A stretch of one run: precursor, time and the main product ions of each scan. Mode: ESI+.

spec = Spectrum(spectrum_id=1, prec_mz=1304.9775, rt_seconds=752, mz=np.array([1304.962, 1277.201, 851.974, 851.901, 851.848, 713.962, 711.974, 711.927, 705.972, 703.955, 703.021, 702.923, 701.964, 686.007, 685.949, 683.967, 622.061, 612.269, 501.709, 493.742, 453.849, 306.931, 264.922, 260.897, 248.906, 244.838, 230.892, 209.151]), relInt=np.array([40, 9, 9, 8, 9, 28, 64, 30, 20, 73, 16, 15, 100, 13, 15, 22, 10, 10, 10, 9, 8, 9, 11, 11, 15, 11, 37, 13]))

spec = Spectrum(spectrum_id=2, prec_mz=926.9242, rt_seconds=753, mz=np.array([781.047, 724.006, 722.942, 721.920, 706.016, 705.932, 686.033, 550.156, 470.999, 431.050, 394.830, 303.017, 283.887, 282.877, 279.922, 264.854, 261.880, 260.896, 254.926, 246.868, 230.897, 228.877, 192.911, 190.874, 178.888, 159.992, 156.883, 115.978]), relInt=np.array([28, 16, 19, 37, 16, 14, 18, 16, 14, 14, 16, 18, 16, 32, 14, 19, 14, 21, 27, 100, 14, 14, 19, 21, 17, 18, 15, 17]))

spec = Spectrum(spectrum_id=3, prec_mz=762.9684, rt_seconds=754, mz=np.array([740.973, 739.983, 739.950, 722.970, 721.963, 696.960, 695.987, 693.991, 678.983, 678.941, 678.050, 677.979, 677.898, 675.951, 657.927, 602.027, 601.988, 540.021, 539.959, 530.863, 520.027, 502.021, 444.835, 429.935, 400.873, 377.978, 371.951, 248.887]), relInt=np.array([16, 24, 34, 29, 77, 12, 44, 13, 16, 19, 15, 100, 28, 29, 10, 71, 33, 16, 11, 11, 12, 11, 11, 11, 10, 11, 13, 12]))

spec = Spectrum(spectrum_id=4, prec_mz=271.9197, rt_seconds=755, mz=np.array([249.060, 236.862, 226.108, 220.890, 220.846, 217.036, 210.934, 203.843, 203.025, 192.911, 191.903, 190.918, 188.904, 186.870, 174.904, 161.914, 159.989, 156.891, 129.983, 126.955]), relInt=np.array([10, 11, 15, 21, 15, 17, 19, 8, 20, 51, 14, 15, 14, 17, 72, 20, 22, 100, 11, 11]))

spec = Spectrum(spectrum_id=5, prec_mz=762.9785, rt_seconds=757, mz=np.array([740.975, 739.968, 731.511, 722.945, 722.904, 721.953, 721.893, 719.926, 705.982, 705.939, 695.952, 678.944, 677.961, 675.967, 602.084, 602.021, 582.038, 539.998, 529.082, 502.020, 500.994, 317.876, 316.810, 280.878, 216.902, 214.922, 167.961, 148.940]), relInt=np.array([11, 19, 13, 25, 16, 57, 22, 12, 15, 16, 22, 14, 100, 25, 14, 33, 13, 18, 11, 18, 11, 12, 13, 10, 11, 17, 11, 12]))

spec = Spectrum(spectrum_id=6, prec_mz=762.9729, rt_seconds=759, mz=np.array([740.959, 739.976, 723.956, 722.957, 721.953, 711.941, 710.516, 705.982, 695.971, 695.805, 678.965, 677.963, 676.973, 655.984, 655.082, 638.938, 602.029, 540.011, 501.802, 497.998, 477.993, 422.655, 415.987, 388.868, 331.952, 318.792, 224.033, 214.924]), relInt=np.array([9, 38, 8, 15, 100, 11, 9, 9, 39, 8, 19, 75, 11, 7, 10, 7, 41, 21, 7, 8, 8, 9, 9, 8, 16, 7, 8, 13]))

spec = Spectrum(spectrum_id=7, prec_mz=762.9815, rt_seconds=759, mz=np.array([741.951, 740.951, 739.960, 723.961, 722.961, 721.939, 695.967, 678.967, 677.955, 676.183, 670.815, 660.102, 639.363, 622.081, 622.006, 603.024, 602.028, 601.974, 590.643, 588.630, 552.640, 539.996, 437.014, 344.899, 304.869, 260.897, 242.832, 159.121]), relInt=np.array([9, 11, 16, 9, 8, 50, 21, 6, 100, 6, 6, 6, 7, 6, 6, 5, 10, 8, 6, 6, 6, 5, 7, 7, 6, 7, 5, 5]))

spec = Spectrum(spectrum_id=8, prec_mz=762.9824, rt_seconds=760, mz=np.array([739.970, 737.979, 722.939, 722.891, 721.947, 705.986, 703.973, 696.941, 695.961, 693.973, 684.777, 678.964, 677.967, 622.050, 620.771, 602.988, 602.025, 600.204, 540.014, 539.955, 538.025, 527.918, 457.977, 443.854, 421.302, 415.982, 229.862, 204.897]), relInt=np.array([17, 7, 18, 11, 100, 20, 8, 9, 34, 9, 7, 16, 79, 16, 9, 7, 39, 8, 16, 12, 9, 7, 8, 10, 9, 8, 8, 8]))

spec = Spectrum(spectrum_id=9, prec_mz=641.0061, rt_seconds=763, mz=np.array([622.981, 622.039, 619.940, 604.047, 602.020, 601.975, 601.939, 586.681, 581.050, 574.690, 539.998, 534.987, 533.729, 522.703, 520.662, 518.673, 516.266, 494.894, 486.189, 454.720, 454.014, 446.300, 443.170, 408.815, 391.246, 301.144, 214.927, 190.972]), relInt=np.array([13, 13, 11, 13, 100, 16, 12, 11, 13, 14, 21, 13, 16, 15, 10, 15, 20, 14, 14, 14, 13, 14, 14, 14, 18, 17, 12, 14]))

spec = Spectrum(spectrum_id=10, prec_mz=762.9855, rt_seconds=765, mz=np.array([739.976, 724.915, 722.989, 722.920, 721.959, 705.967, 702.002, 697.042, 695.970, 680.111, 678.972, 677.977, 675.969, 641.281, 622.137, 622.042, 611.946, 602.025, 582.037, 540.010, 502.014, 477.986, 475.010, 415.977, 387.902, 385.892, 373.952, 126.992]), relInt=np.array([33, 8, 10, 13, 66, 9, 8, 8, 27, 10, 25, 100, 11, 8, 12, 29, 14, 30, 8, 14, 16, 13, 8, 8, 8, 9, 10, 8]))

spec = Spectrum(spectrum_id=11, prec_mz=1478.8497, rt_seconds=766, mz=np.array([1423.376, 1210.339, 1135.911, 1068.003, 1063.113, 1008.002, 877.865, 873.879, 867.854, 859.728, 857.868, 836.376, 822.248, 821.887, 814.612, 762.980, 749.946, 740.926, 739.971, 739.883, 723.897, 722.940, 721.946, 720.229, 622.025, 545.198, 260.897, 200.974]), relInt=np.array([11, 9, 9, 12, 10, 12, 12, 11, 10, 9, 12, 10, 13, 9, 9, 12, 10, 10, 32, 11, 13, 10, 100, 11, 45, 11, 9, 10]))

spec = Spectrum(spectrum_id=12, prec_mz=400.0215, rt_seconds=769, mz=np.array([397.971, 395.970, 393.966, 373.978, 373.943, 355.950, 333.949, 316.942, 311.942, 298.970, 285.954, 271.929, 269.937, 254.924, 247.929, 246.921, 245.936, 229.909, 228.905, 204.982, 186.956, 185.941, 159.975, 157.964, 133.968, 125.993, 117.959, 115.959]), relInt=np.array([8, 12, 20, 6, 7, 13, 10, 7, 9, 17, 8, 6, 8, 5, 7, 6, 8, 8, 6, 7, 6, 6, 5, 7, 33, 9, 8, 100]))

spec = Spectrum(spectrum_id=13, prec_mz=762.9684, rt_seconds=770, mz=np.array([739.969, 723.927, 722.975, 722.946, 721.978, 705.995, 695.980, 695.048, 693.982, 679.008, 677.980, 677.876, 675.963, 655.974, 622.752, 603.021, 602.048, 540.020, 539.982, 520.023, 456.020, 441.897, 411.982, 398.936, 394.992, 385.884, 331.955, 318.802]), relInt=np.array([29, 14, 14, 18, 96, 16, 65, 11, 25, 18, 100, 18, 15, 12, 11, 15, 50, 20, 17, 14, 12, 12, 15, 15, 14, 11, 10, 11]))

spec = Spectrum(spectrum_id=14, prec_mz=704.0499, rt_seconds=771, mz=np.array([699.990, 686.028, 685.962, 677.930, 665.987, 645.073, 645.027, 644.992, 644.095, 644.009, 635.930, 624.818, 622.015, 604.006, 602.015, 582.035, 576.646, 573.945, 551.206, 540.003, 503.185, 486.743, 444.712, 324.768, 290.893, 273.044, 248.874, 206.930]), relInt=np.array([18, 12, 10, 8, 6, 15, 21, 8, 6, 100, 6, 8, 10, 6, 17, 12, 9, 18, 11, 6, 12, 9, 8, 10, 9, 10, 9, 10]))

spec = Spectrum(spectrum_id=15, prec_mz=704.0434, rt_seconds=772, mz=np.array([695.972, 687.458, 686.988, 660.558, 645.042, 645.000, 644.017, 637.955, 622.034, 621.988, 603.975, 602.052, 570.647, 539.891, 533.696, 521.121, 509.864, 501.387, 500.499, 483.122, 477.998, 477.079, 471.153, 451.662, 449.134, 406.768, 347.884, 336.948]), relInt=np.array([11, 8, 11, 20, 21, 11, 100, 7, 34, 15, 8, 16, 8, 11, 9, 11, 7, 21, 12, 11, 10, 12, 20, 17, 11, 11, 14, 12]))

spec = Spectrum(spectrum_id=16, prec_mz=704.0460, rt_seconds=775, mz=np.array([699.882, 685.999, 680.961, 646.049, 646.014, 645.019, 644.014, 643.844, 636.356, 622.020, 603.063, 602.032, 600.941, 581.934, 564.901, 557.010, 539.856, 512.604, 493.129, 477.094, 415.993, 368.993, 366.969, 323.171, 317.084, 214.920]), relInt=np.array([8, 9, 9, 6, 10, 16, 100, 7, 14, 20, 5, 18, 10, 6, 7, 4, 5, 8, 13, 13, 7, 12, 12, 12, 8, 10]))

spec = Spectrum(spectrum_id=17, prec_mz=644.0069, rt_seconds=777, mz=np.array([643.999, 639.997, 639.960, 622.037, 619.998, 603.083, 602.964, 602.074, 602.006, 599.908, 583.080, 562.001, 551.789, 537.684, 520.011, 506.097, 501.048, 480.746, 478.032, 475.986, 469.038, 395.019, 371.804, 357.761, 352.852, 318.786, 266.932, 131.965]), relInt=np.array([100, 14, 10, 9, 10, 9, 11, 12, 34, 10, 16, 9, 11, 11, 10, 11, 11, 9, 12, 11, 9, 10, 14, 8, 16, 16, 10, 14]))

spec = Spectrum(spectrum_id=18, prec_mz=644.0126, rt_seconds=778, mz=np.array([637.938, 631.128, 619.944, 617.945, 601.990, 581.965, 562.024, 552.866, 540.044, 497.989, 476.006, 460.866, 455.985, 448.991, 412.102, 406.830, 402.868, 377.112, 352.921, 339.137, 333.959, 310.252, 310.014, 298.787, 281.889, 259.119, 191.911, 188.898]), relInt=np.array([61, 44, 71, 55, 100, 71, 78, 62, 77, 49, 77, 49, 58, 57, 45, 48, 48, 61, 44, 67, 47, 48, 58, 61, 44, 51, 46, 47]))

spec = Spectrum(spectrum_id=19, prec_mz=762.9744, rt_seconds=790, mz=np.array([740.937, 740.011, 739.949, 722.945, 721.939, 715.957, 706.035, 698.004, 695.977, 678.995, 678.960, 677.977, 677.936, 676.934, 675.940, 633.964, 622.037, 603.025, 602.012, 545.943, 540.994, 539.996, 518.015, 455.965, 407.887, 393.959, 385.886, 139.042]), relInt=np.array([16, 17, 26, 23, 100, 12, 14, 14, 29, 13, 17, 62, 77, 14, 19, 15, 26, 10, 36, 11, 14, 37, 10, 11, 10, 11, 13, 13]))

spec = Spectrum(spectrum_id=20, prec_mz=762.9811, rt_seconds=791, mz=np.array([739.945, 722.923, 722.020, 721.959, 721.857, 719.967, 706.045, 700.474, 696.031, 695.957, 695.878, 679.019, 677.965, 677.892, 673.928, 622.020, 619.963, 603.070, 602.350, 602.046, 563.983, 540.023, 539.979, 520.027, 478.015, 472.019, 340.940, 326.001]), relInt=np.array([34, 16, 34, 90, 18, 23, 18, 18, 25, 32, 26, 14, 100, 35, 18, 18, 15, 15, 14, 45, 18, 41, 17, 18, 17, 15, 20, 13]))

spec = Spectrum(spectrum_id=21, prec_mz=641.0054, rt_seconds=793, mz=np.array([640.996, 636.992, 604.026, 603.028, 602.999, 602.090, 602.018, 584.987, 581.995, 561.825, 555.042, 543.053, 542.764, 542.016, 540.001, 518.003, 496.723, 472.044, 454.147, 417.251, 385.704, 354.938, 271.065, 132.932]), relInt=np.array([14, 5, 19, 10, 11, 17, 100, 11, 9, 14, 9, 11, 12, 11, 9, 10, 6, 10, 6, 13, 6, 14, 6, 10]))

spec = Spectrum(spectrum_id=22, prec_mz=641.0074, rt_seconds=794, mz=np.array([623.030, 617.930, 606.491, 604.015, 603.022, 602.017, 601.954, 599.929, 583.070, 582.090, 581.974, 561.154, 539.905, 522.010, 519.777, 518.956, 518.001, 500.667, 478.034, 470.866, 374.947, 353.974, 300.891]), relInt=np.array([9, 9, 9, 11, 18, 100, 11, 10, 5, 9, 12, 10, 7, 7, 15, 8, 10, 15, 7, 7, 11, 6, 7]))

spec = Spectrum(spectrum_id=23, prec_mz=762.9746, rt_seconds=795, mz=np.array([740.974, 740.006, 739.964, 723.962, 722.959, 722.039, 721.943, 697.995, 696.976, 695.993, 695.940, 693.942, 678.982, 678.919, 678.074, 678.012, 677.964, 635.964, 603.991, 602.998, 602.054, 572.009, 547.942, 540.079, 518.028, 457.988, 454.800, 414.998]), relInt=np.array([15, 18, 27, 17, 18, 29, 61, 21, 14, 26, 37, 14, 43, 18, 17, 47, 100, 14, 15, 16, 27, 16, 13, 23, 15, 15, 15, 20]))

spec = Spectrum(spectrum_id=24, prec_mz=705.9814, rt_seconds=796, mz=np.array([703.953, 695.953, 685.973, 657.972, 646.047, 645.026, 644.972, 644.271, 644.029, 643.947, 642.717, 623.737, 623.092, 622.027, 606.710, 602.011, 583.006, 511.942, 486.785, 470.740, 445.961, 438.865, 424.942, 384.894, 358.973, 340.776, 208.960]), relInt=np.array([5, 3, 17, 4, 11, 23, 4, 3, 100, 9, 3, 10, 3, 5, 6, 18, 4, 6, 6, 3, 6, 4, 7, 8, 5, 3, 6]))

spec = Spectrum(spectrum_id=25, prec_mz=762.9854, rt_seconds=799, mz=np.array([739.974, 721.962, 721.886, 717.962, 711.959, 696.972, 695.979, 695.944, 678.953, 678.894, 677.959, 677.899, 623.984, 622.044, 602.042, 601.988, 563.987, 540.004, 539.957, 503.031, 477.953, 394.986, 393.949, 339.924, 295.079, 158.959, 142.942, 141.083]), relInt=np.array([12, 71, 30, 11, 11, 17, 38, 29, 19, 11, 100, 11, 14, 17, 17, 17, 14, 13, 11, 11, 16, 12, 10, 10, 11, 10, 17, 16]))

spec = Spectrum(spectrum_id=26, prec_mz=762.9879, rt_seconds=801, mz=np.array([746.886, 739.962, 722.983, 721.955, 721.929, 719.951, 695.986, 695.919, 693.949, 682.954, 679.956, 678.985, 677.969, 622.044, 622.007, 617.919, 603.009, 602.025, 601.964, 588.670, 564.026, 476.009, 467.919, 455.993, 394.991, 364.851, 331.944, 138.092]), relInt=np.array([13, 32, 16, 51, 60, 20, 32, 15, 16, 13, 25, 14, 100, 17, 19, 13, 19, 51, 15, 15, 15, 14, 15, 20, 17, 13, 16, 18]))

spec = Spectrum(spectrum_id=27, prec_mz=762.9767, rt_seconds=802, mz=np.array([739.938, 723.954, 722.967, 721.954, 711.977, 706.019, 695.983, 695.940, 678.992, 678.046, 677.979, 677.907, 655.983, 655.924, 622.081, 611.935, 602.041, 577.923, 543.733, 541.236, 541.014, 540.011, 417.980, 355.883, 271.950, 207.952, 149.028, 140.074]), relInt=np.array([12, 9, 15, 41, 13, 19, 25, 25, 23, 11, 100, 15, 14, 11, 10, 10, 50, 13, 10, 10, 12, 37, 9, 11, 9, 9, 16, 15]))

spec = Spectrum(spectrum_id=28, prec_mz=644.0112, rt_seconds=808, mz=np.array([639.966, 637.995, 619.980, 612.834, 603.020, 602.968, 602.700, 602.014, 582.957, 582.012, 562.009, 552.021, 486.860, 479.114, 477.443, 393.981, 391.977, 370.831, 362.830, 321.307, 306.950, 289.968, 274.929, 269.925, 259.049, 246.924, 213.994, 127.983]), relInt=np.array([38, 14, 30, 12, 21, 21, 12, 100, 12, 21, 29, 18, 21, 25, 48, 30, 25, 16, 20, 11, 15, 34, 22, 29, 21, 29, 25, 27]))

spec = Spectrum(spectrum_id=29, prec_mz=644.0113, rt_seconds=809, mz=np.array([644.011, 640.991, 608.399, 603.023, 602.022, 582.021, 563.034, 562.009, 549.076, 542.032, 541.844, 537.241, 522.008, 518.008, 517.968, 488.763, 484.805, 437.149, 393.967, 392.962, 380.794, 371.974, 359.997, 345.397, 331.957, 300.983, 272.956]), relInt=np.array([100, 6, 4, 4, 35, 5, 6, 6, 8, 5, 3, 5, 3, 6, 8, 5, 7, 9, 7, 5, 4, 8, 7, 6, 7, 9, 11]))

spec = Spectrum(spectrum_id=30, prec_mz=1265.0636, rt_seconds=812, mz=np.array([1083.342, 1062.317, 1061.577, 855.623, 780.201, 690.785, 678.007, 666.734, 646.001, 645.955, 645.042, 644.074, 644.012, 606.368, 594.631, 592.682, 590.727, 587.940, 580.311]), relInt=np.array([8, 8, 7, 5, 9, 7, 11, 6, 8, 7, 14, 15, 100, 11, 7, 8, 5, 7, 11]))

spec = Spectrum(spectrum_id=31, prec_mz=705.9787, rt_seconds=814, mz=np.array([705.969, 690.013, 688.023, 685.974, 679.982, 678.143, 644.981, 644.917, 644.002, 618.943, 612.014, 603.964, 603.031, 602.980, 602.678, 602.027, 597.939, 595.952, 584.028, 583.023, 581.983, 559.032, 541.973, 535.740, 517.946, 457.977, 333.941]), relInt=np.array([100, 6, 8, 19, 12, 18, 22, 9, 93, 6, 11, 17, 23, 12, 25, 52, 11, 14, 12, 9, 10, 12, 5, 11, 13, 15, 11]))

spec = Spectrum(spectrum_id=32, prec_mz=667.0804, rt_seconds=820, mz=np.array([624.007, 623.086, 623.015, 622.167, 622.073, 622.012, 621.880, 621.835, 558.021, 539.995, 477.988]), relInt=np.array([3, 3, 13, 3, 30, 100, 7, 6, 2, 7, 3]))

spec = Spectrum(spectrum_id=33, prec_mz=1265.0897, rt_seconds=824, mz=np.array([1229.364, 1182.759, 1133.616, 1054.427, 1014.438, 903.624, 824.209, 787.066, 713.856, 646.034, 645.968, 645.064, 645.002, 644.935, 644.019, 643.961, 643.895, 619.969, 608.797, 600.940, 350.905, 346.743, 337.092, 281.192, 177.192]), relInt=np.array([9, 7, 7, 5, 7, 7, 9, 7, 6, 9, 6, 17, 12, 7, 100, 47, 18, 9, 11, 10, 6, 7, 10, 16, 5]))

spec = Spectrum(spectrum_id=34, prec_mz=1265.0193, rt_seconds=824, mz=np.array([1206.470, 1206.203, 1152.611, 1111.581, 1079.784, 1075.220, 1062.926, 1058.943, 906.772, 900.786, 711.965, 646.505, 645.019, 644.095, 644.034, 643.978, 643.920, 643.853, 643.721, 642.170, 634.630, 593.713, 593.559, 572.688, 444.146, 343.130, 195.120, 166.935]), relInt=np.array([9, 12, 8, 5, 10, 7, 6, 15, 14, 7, 7, 7, 12, 31, 100, 70, 28, 9, 6, 10, 9, 11, 5, 10, 8, 6, 11, 12]))

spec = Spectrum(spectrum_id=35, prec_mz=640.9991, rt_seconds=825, mz=np.array([641.000, 633.036, 622.068, 617.975, 608.652, 603.034, 602.037, 582.044, 561.800, 556.664, 540.005, 528.690, 522.022, 519.213, 518.026, 496.762, 459.651, 455.996, 435.967, 431.090, 396.912, 313.204, 311.000]), relInt=np.array([29, 8, 17, 12, 11, 21, 100, 8, 8, 9, 7, 7, 11, 11, 13, 8, 8, 9, 6, 11, 11, 9, 12]))

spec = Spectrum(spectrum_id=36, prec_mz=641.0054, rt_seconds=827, mz=np.array([641.000, 622.012, 615.393, 608.213, 604.117, 603.031, 602.981, 602.019, 601.898, 584.069, 582.632, 582.041, 455.946, 453.062, 445.700, 436.772, 393.952, 323.009, 320.262, 289.987]), relInt=np.array([11, 10, 7, 9, 5, 31, 8, 100, 7, 12, 12, 12, 7, 15, 7, 9, 15, 5, 8, 9]))

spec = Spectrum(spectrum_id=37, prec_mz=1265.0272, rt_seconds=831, mz=np.array([1182.507, 1123.530, 1099.308, 1086.851, 928.532, 855.655, 840.412, 782.591, 662.321, 644.991, 644.938, 644.003, 643.930, 642.890, 622.041, 620.370, 598.652, 598.078, 556.936, 525.744, 519.981, 495.796, 473.748, 180.062]), relInt=np.array([12, 12, 8, 13, 11, 13, 5, 18, 18, 8, 8, 100, 15, 14, 7, 13, 11, 11, 10, 14, 6, 14, 14, 20]))

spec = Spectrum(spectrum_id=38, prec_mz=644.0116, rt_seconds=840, mz=np.array([644.005, 640.287, 639.976, 617.937, 604.042, 603.021, 602.279, 602.036, 599.946, 597.959, 596.677, 582.011, 581.988, 562.012, 540.091, 538.006, 517.984, 498.109, 498.011, 477.707, 476.986, 459.001, 455.771, 439.918, 435.993, 350.955, 294.753, 274.938]), relInt=np.array([100, 7, 6, 14, 24, 22, 9, 56, 14, 10, 5, 13, 13, 9, 11, 7, 9, 9, 17, 7, 8, 9, 12, 12, 13, 7, 5, 8]))

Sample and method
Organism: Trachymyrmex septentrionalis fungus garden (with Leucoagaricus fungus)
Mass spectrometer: maXis
Latitude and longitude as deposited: 34.58 N, 78.45 W
Health: healthy
Extract: dichloromethane-methanol 2:1
Setting: North Carolina (colony collection site)
Method: UPLC C18 reversed phase, maXis Q-TOF, ESI positive
Material: fungus garden
Project: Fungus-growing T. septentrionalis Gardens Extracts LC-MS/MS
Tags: Trachymyrmex septentrionalis
